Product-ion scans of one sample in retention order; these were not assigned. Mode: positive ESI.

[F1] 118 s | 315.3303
```text
	313.1964 = 619
	313.1225 = 650
	313.0661 = 634
	265.7559 = 777
	241.9845 = 793
	233.1522 = 967
	230.8881 = 555
	226.9683 = 587
	219.1617 = 619
	216.1234 = 698
	182.8656 = 619
	176.9118 = 983
	102.0866 = 714
	99.0476 = 999
```

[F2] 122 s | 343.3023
```text
	341.2875 = 676
	341.1746 = 645
	327.9554 = 353
	309.1425 = 676
	296.0560 = 461
	295.1870 = 707
	273.9799 = 538
	260.0744 = 999
	236.8981 = 507
	227.0553 = 799
	223.0197 = 430
	170.0457 = 630
	165.0466 = 584
	83.9113 = 630
```

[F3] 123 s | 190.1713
```text
	172.0980 = 482
	167.9788 = 259
	150.9610 = 348
	149.9606 = 357
	146.9806 = 428
	146.0124 = 223
	144.9492 = 268
	144.0999 = 999
	136.9418 = 339
	132.0658 = 410
	123.9576 = 446
	122.9472 = 116
	120.9586 = 348
```

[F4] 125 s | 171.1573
```text
	169.0513 = 688
	168.9782 = 868
	153.9781 = 655
	150.0138 = 884
	142.0507 = 753
	141.0493 = 573
	134.8448 = 639
	131.9286 = 573
	130.9704 = 409
	129.1007 = 639
	114.0909 = 852
	111.0027 = 786
	110.9775 = 999
	109.0636 = 475
```

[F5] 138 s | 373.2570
```text
	355.0803 = 500
	340.9459 = 583
	312.2079 = 816
	302.1056 = 999
	275.1240 = 233
	261.1377 = 716
	241.0075 = 666
	237.1066 = 866
	227.0674 = 866
	222.9723 = 366
	177.1131 = 600
	158.9360 = 866
	137.8328 = 733
	129.0964 = 866
```

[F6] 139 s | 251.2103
```text
	232.0931 = 642
	229.0264 = 784
	224.0907 = 107
	220.0581 = 945
	213.0426 = 321
	209.9636 = 642
	207.2163 = 321
	193.0841 = 999
	189.0903 = 963
	180.0086 = 784
	137.0583 = 589
```

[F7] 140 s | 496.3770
```text
	414.1294 = 182
	408.1125 = 199
	367.1759 = 160
	300.0236 = 166
	282.1093 = 199
	281.1195 = 205
	274.8665 = 150
	228.1089 = 192
	209.0826 = 156
	208.2573 = 160
	185.0812 = 999
	163.0105 = 169
	154.0638 = 182
	88.9574 = 153
```

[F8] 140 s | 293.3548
```text
	291.2280 = 519
	291.1906 = 597
	274.2188 = 597
	274.0787 = 610
	273.2184 = 999
	250.9684 = 519
	235.0886 = 675
	228.0969 = 584
	219.0115 = 597
	161.1335 = 597
	158.1167 = 480
	142.1227 = 662
	113.0794 = 688
	86.0538 = 571
```

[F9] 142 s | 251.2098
```text
	249.0649 = 780
	229.0742 = 812
	209.0218 = 812
	207.0931 = 687
	205.0337 = 780
	198.0622 = 999
	194.9938 = 749
	193.9061 = 609
	191.0737 = 718
	184.0569 = 780
	157.0326 = 859
	154.9946 = 624
	100.9338 = 702
	95.9882 = 640
```

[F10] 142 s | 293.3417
```text
	274.0753 = 331
	261.1022 = 247
	254.9432 = 223
	251.0188 = 211
	246.1437 = 361
	230.9879 = 235
	194.1140 = 241
	183.0190 = 229
	161.1359 = 259
	160.1287 = 999
	160.0264 = 223
	139.0384 = 481
	125.1323 = 277
	102.0906 = 235
```

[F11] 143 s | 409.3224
```text
	393.0398 = 787
	373.1635 = 914
	369.1309 = 616
	349.1660 = 851
	342.2293 = 574
	323.2056 = 723
	300.1271 = 871
	268.9771 = 935
	245.0929 = 510
	242.0651 = 808
	187.0629 = 999
	181.0727 = 851
	153.0537 = 851
	102.0846 = 680
```

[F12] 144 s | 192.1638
```text
	187.0983 = 410
	171.0540 = 999
	168.9836 = 642
	167.9712 = 482
	155.1186 = 660
	148.9679 = 624
	148.1021 = 178
	131.9882 = 606
	131.9242 = 642
```

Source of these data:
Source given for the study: Homo sapiens
MS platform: maXis
Preparation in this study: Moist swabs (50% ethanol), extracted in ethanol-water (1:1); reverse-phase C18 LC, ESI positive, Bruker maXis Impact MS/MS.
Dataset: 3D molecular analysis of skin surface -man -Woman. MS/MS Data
